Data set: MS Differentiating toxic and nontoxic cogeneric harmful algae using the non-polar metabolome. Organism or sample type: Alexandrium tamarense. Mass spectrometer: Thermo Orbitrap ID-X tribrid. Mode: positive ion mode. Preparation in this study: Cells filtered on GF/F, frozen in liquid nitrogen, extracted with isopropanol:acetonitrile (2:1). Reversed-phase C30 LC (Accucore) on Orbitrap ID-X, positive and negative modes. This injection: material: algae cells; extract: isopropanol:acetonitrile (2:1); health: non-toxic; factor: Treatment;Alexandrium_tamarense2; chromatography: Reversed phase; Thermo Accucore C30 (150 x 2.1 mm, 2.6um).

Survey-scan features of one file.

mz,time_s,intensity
1787.412,447,1.6e6
969.774,447,1.6e6
896.770,447,1.6e6
1002.840,447,1.2e6
670.635,447,8.2e5
1794.379,447,6.9e5
1761.397,447,6.7e5
846.755,447,6.3e5
972.801,447,2.5e6
958.786,447,2.3e6
939.784,447,2.2e6
878.723,447,1.3e6
1838.432,447,1.3e6
1488.203,447,8.5e5
1863.444,447,8.3e5
1494.077,447,6.6e5
892.796,448,2.4e6
956.791,448,1.1e6
928.739,448,4.1e6
866.781,448,3.0e6
810.698,448,1.2e6
884.771,449,4.8e6
1018.786,449,3.2e6
808.739,449,1.4e6
788.656,449,1.3e6
836.713,449,1.0e6
789.659,449,1.0e6
1450.177,449,6.8e5
1068.802,450,4.6e6
786.734,450,4.1e6
1431.000,450,3.2e6
873.838,450,2.9e6
898.786,450,2.6e6
887.854,450,2.2e6
1544.093,450,2.2e6
819.648,450,1.4e6
970.786,450,1.3e6
842.724,450,9.2e5
822.755,450,8.8e5
1409.939,450,8.0e5
764.677,450,4.1e6
1062.849,450,2.3e6
940.797,450,2.2e6
950.802,450,1.7e6
1076.864,450,1.6e6
997.726,450,1.3e6
1020.880,450,1.3e6
792.687,450,1.1e6
834.755,450,1.0e6
1034.896,450,7.7e5
1591.175,450,7.4e5
818.703,451,9.2e5
1106.838,451,8.8e5
909.795,451,7.8e5
937.870,451,3.8e6
920.770,451,1.4e6
914.781,451,6.2e5
976.833,452,3.7e6
964.824,452,1.3e6
1592.178,452,7.1e5
908.771,452,6.3e5
878.723,452,4.8e6
1026.849,452,4.2e6
1765.429,452,2.6e6
897.695,452,2.0e6
1715.412,452,2.0e6
895.749,452,2.0e6
922.786,452,1.4e6
1742.430,452,1.2e6
960.859,452,9.2e5
890.781,453,3.3e6
1444.062,453,2.1e6
1815.444,453,1.8e6
1791.443,453,1.8e6
948.713,453,1.7e6
970.786,453,1.5e6
1770.384,453,9.9e5
848.769,453,6.3e5
1471.080,453,2.1e6
1014.840,453,1.9e6
1841.460,453,1.6e6
1045.805,453,1.4e6
972.802,453,1.2e6
968.770,453,1.2e6
1721.371,453,8.5e5
864.766,454,4.4e6
848.734,454,1.7e6
934.844,454,1.3e6
948.859,454,9.9e5
839.753,454,9.8e5
1694.353,454,7.0e5
904.739,455,3.8e6
818.724,455,3.8e6
1689.397,455,3.0e6
980.770,455,1.7e6
846.754,455,1.5e6
1739.413,455,1.4e6
1044.802,455,1.2e6
1639.380,455,1.2e6
844.719,455,9.5e5
1475.199,455,7.8e5
1109.858,455,7.2e5
737.623,455,7.2e5
772.660,455,7.1e5
1713.397,455,6.8e5
545.457,455,6.4e5
1451.402,455,6.3e5
898.786,455,2.7e6
1470.077,455,2.6e6
1613.366,455,2.3e6
954.754,455,2.2e6
1563.351,455,1.4e6
1663.382,455,1.3e6
773.664,455,8.2e5
1558.108,455,7.0e5
904.760,455,6.8e5
495.441,455,6.8e5
845.663,456,5.0e6
884.770,456,3.7e6
726.661,456,1.9e6
898.750,456,1.7e6
896.771,456,9.6e5
1618.322,456,8.4e5
1638.370,456,6.8e5
820.651,456,6.7e5
882.755,456,6.5e5
1097.827,456,6.3e5
802.692,456,2.4e6
828.708,456,2.2e6
869.743,456,1.9e6
812.734,456,1.8e6
752.677,456,1.4e6
1108.854,456,9.0e5
995.789,457,1.4e6
871.737,457,1.1e6
1459.169,457,2.8e6
900.744,457,2.1e6
1407.137,457,1.6e6
1520.093,457,1.3e6
920.771,458,2.7e6
866.781,458,1.8e6
736.718,458,4.4e6
823.823,458,3.4e6
921.774,458,2.7e6
837.839,458,2.6e6
1767.444,458,1.7e6
928.824,458,9.1e5
1772.399,458,6.2e5
897.694,459,4.7e6
1052.864,459,3.7e6
1455.033,459,2.8e6
1489.216,459,2.3e6
1817.460,459,2.0e6
996.802,459,1.4e6
1843.475,459,1.2e6
1515.232,459,1.1e6
880.739,459,7.3e5
947.710,459,5.1e6
974.729,459,1.9e6
1867.476,459,9.2e5
1893.492,459,8.3e5
1822.417,459,8.1e5
1134.868,459,7.5e5
934.786,459,7.4e5
1496.093,460,2.2e6
910.807,460,1.4e6
1020.801,460,1.0e6
848.771,460,6.6e5
1070.817,461,4.7e6
778.692,461,2.2e6
772.649,461,2.2e6
1120.833,461,1.7e6
1458.078,461,1.6e6
492.405,461,1.4e6
930.755,461,9.8e5
934.808,461,8.3e5
1773.403,461,6.8e5
847.679,461,4.2e6
1498.410,461,4.1e6
854.724,461,2.8e6
1484.093,461,1.3e6
1132.854,461,1.2e6
874.749,461,1.1e6
1525.421,461,7.1e5
1403.075,461,6.7e5
821.663,462,4.0e6
845.733,462,2.9e6
1572.124,462,2.3e6
1038.885,462,1.5e6
1546.108,462,1.4e6
1615.382,462,9.6e5
875.854,462,9.6e5
1447.168,462,6.8e5
890.781,462,1.8e6
1667.412,462,1.8e6
872.770,462,8.1e5
1459.030,463,2.1e6
1743.443,463,1.7e6
788.749,463,1.6e6
1693.425,463,1.5e6
